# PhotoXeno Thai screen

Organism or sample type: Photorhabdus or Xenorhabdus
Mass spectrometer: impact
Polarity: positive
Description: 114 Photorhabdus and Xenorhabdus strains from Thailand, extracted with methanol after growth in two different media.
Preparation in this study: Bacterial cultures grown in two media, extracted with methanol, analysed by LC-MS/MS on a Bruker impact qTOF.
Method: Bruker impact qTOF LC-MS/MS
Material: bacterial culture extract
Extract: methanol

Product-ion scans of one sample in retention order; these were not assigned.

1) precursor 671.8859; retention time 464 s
102.066|479  117.089|141  124.080|556  133.085|999  144.076|323  146.093|270  155.098|201  166.090|302  168.106|164  177.112|462  188.103|214  190.119|93  199.126|139  210.116|97  221.139|196  232.130|123  254.143|97  326.244|628  327.247|109  439.329|530  440.331|181  453.341|112

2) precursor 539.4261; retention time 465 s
100.111|999  102.066|480  114.090|132  117.089|54  124.080|340  128.106|286  133.085|531  142.086|152  144.076|89  146.093|131  155.099|85  156.101|266  166.090|57  177.112|136  185.164|55  199.181|54  210.149|58  213.160|57  224.165|66  227.176|83  340.260|168  354.275|163

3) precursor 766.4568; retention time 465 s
102.066|337  113.058|51  117.091|119  124.080|335  131.069|60  133.085|724  134.089|53  144.076|207  146.093|235  155.098|133  166.090|216  168.108|76  177.112|285  188.103|89  190.120|55  210.117|78  221.138|100  232.130|93  651.307|83  665.323|57  720.370|74  764.393|999

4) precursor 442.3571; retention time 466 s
109.100|66  123.116|81  135.080|30  152.107|32  169.123|29  365.311|116  365.811|67  373.824|120  374.320|87  374.820|38  402.335|83  402.837|41  411.341|34  415.835|50  424.348|409  424.848|230  425.350|80  433.353|999  433.855|556  434.357|179  434.859|61  442.359|87

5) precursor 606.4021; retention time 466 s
100.111|369  102.066|443  114.091|597  118.068|453  124.080|365  133.085|509  142.085|999  146.093|176  155.099|88  177.112|157  196.133|77  210.148|119  217.137|382  245.132|239  255.171|154  259.147|153  358.216|519  359.218|119  372.232|685  373.235|147  485.315|346  486.318|101

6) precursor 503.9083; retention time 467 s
100.111|999  101.114|71  102.067|107  124.079|124  128.107|261  133.085|152  147.112|66  156.101|360  213.195|82  241.192|168  283.202|88  368.291|451  369.293|95  382.270|101  447.350|73  447.851|74  483.362|70  492.369|64  498.414|102  501.366|235  502.371|76  503.910|113

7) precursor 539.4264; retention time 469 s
100.111|999  102.066|293  114.090|118  124.079|331  128.106|141  133.085|490  142.085|309  146.093|174  155.099|112  156.101|236  168.106|110  177.112|212  199.181|105  213.159|98  227.175|190  241.190|106  326.243|136  340.260|581  341.264|137  354.275|633  355.278|137  368.292|141

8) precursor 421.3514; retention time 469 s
95.084|49  109.064|25  109.100|32  123.116|82  126.091|48  352.303|60  352.805|26  371.808|26  374.814|75  375.315|45  380.814|55  381.316|25  389.327|336  389.829|181  390.331|61  393.822|25  402.829|58  403.331|29  411.340|999  411.842|570  412.344|192  412.846|46

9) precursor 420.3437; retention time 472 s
95.084|61  109.100|33  123.116|24  126.091|26  371.809|33  374.814|35  375.316|24  380.814|29  389.327|203  389.829|106  390.330|30  393.821|48  394.323|23  402.828|68  403.330|30  411.340|999  411.842|495  412.344|135  412.844|30  420.346|36

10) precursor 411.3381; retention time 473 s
100.111|684  109.100|335  114.092|243  129.101|301  130.063|561  140.069|999  142.086|291  150.129|260  196.132|263  213.158|383  220.169|585  227.178|448  276.710|958  283.719|462  284.218|274  326.245|421  340.260|544  373.138|308  382.142|527  404.329|322  409.351|390  411.339|797

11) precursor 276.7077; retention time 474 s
100.074|50  105.070|46  112.074|35  114.090|380  126.090|39  129.099|46  142.087|106  148.114|34  150.129|999  164.128|82  182.117|58  185.165|595  186.169|53  196.133|260  197.132|54  208.093|38  213.159|331  220.089|58  220.167|75  236.084|90  258.182|48  275.205|61

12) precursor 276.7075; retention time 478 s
95.085|93  103.051|87  105.068|185  114.090|615  121.100|95  129.099|83  131.049|112  150.129|999  164.127|79  182.117|139  185.164|560  186.168|100  191.085|104  196.133|394  197.129|108  205.101|73  213.160|515  214.163|110  220.087|244  220.167|142  236.081|218  273.169|81
